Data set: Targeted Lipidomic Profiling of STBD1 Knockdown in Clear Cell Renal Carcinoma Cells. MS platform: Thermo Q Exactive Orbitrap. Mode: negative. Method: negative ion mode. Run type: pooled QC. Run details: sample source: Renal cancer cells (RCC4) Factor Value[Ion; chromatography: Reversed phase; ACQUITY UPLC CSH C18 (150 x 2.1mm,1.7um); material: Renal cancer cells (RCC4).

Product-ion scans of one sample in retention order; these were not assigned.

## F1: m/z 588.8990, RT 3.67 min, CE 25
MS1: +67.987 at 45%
m/z 87.1125=81, 97.4763=90, 114.4136=71, 131.2503=78, 398.8926=76, 469.9677=100

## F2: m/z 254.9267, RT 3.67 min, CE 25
m/z 78.9573=12, 111.8955=10, 186.9400=100, 211.1713=13

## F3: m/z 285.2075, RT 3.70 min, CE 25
m/z 79.1060=41, 97.4762=49, 104.2468=37, 111.4486=38, 117.3687=43, 157.5994=37, 191.6780=37, 285.2068=100

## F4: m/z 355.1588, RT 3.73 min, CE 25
m/z 94.9622=15, 99.1020=15, 116.9274=25, 199.8168=18, 355.1596=100

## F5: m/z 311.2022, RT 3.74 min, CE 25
m/z 84.8902=6, 98.0758=7, 129.1164=5, 146.9604=12, 174.9554=100, 234.1451=5

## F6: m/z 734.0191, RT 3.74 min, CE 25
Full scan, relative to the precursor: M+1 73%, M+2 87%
m/z 239.8337=21, 334.3347=19, 376.7057=22, 492.1225=21, 532.0286=23, 660.5013=22, 734.0186=100

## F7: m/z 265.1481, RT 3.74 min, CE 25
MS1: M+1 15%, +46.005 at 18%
m/z 88.1067=10, 106.9975=12, 155.8498=11, 165.8474=12, 219.8451=15, 255.2193=12, 265.1476=100

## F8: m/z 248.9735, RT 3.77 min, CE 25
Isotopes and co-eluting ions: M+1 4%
m/z 112.9844=1, 248.9731=100

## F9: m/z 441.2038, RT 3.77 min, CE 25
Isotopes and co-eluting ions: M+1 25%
m/z 113.8622=6, 148.8505=5, 174.9555=18, 304.9137=10, 441.2031=100

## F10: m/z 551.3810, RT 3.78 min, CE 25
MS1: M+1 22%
m/z 155.0680=100, 161.9881=85, 268.1247=83, 285.2803=96

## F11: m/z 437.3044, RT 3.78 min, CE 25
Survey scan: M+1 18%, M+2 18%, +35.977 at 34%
m/z 86.0345=82, 118.9578=81, 164.9264=84, 232.9146=100

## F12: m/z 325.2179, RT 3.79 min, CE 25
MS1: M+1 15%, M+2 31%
m/z 85.9482=17, 137.9718=18, 325.2177=100
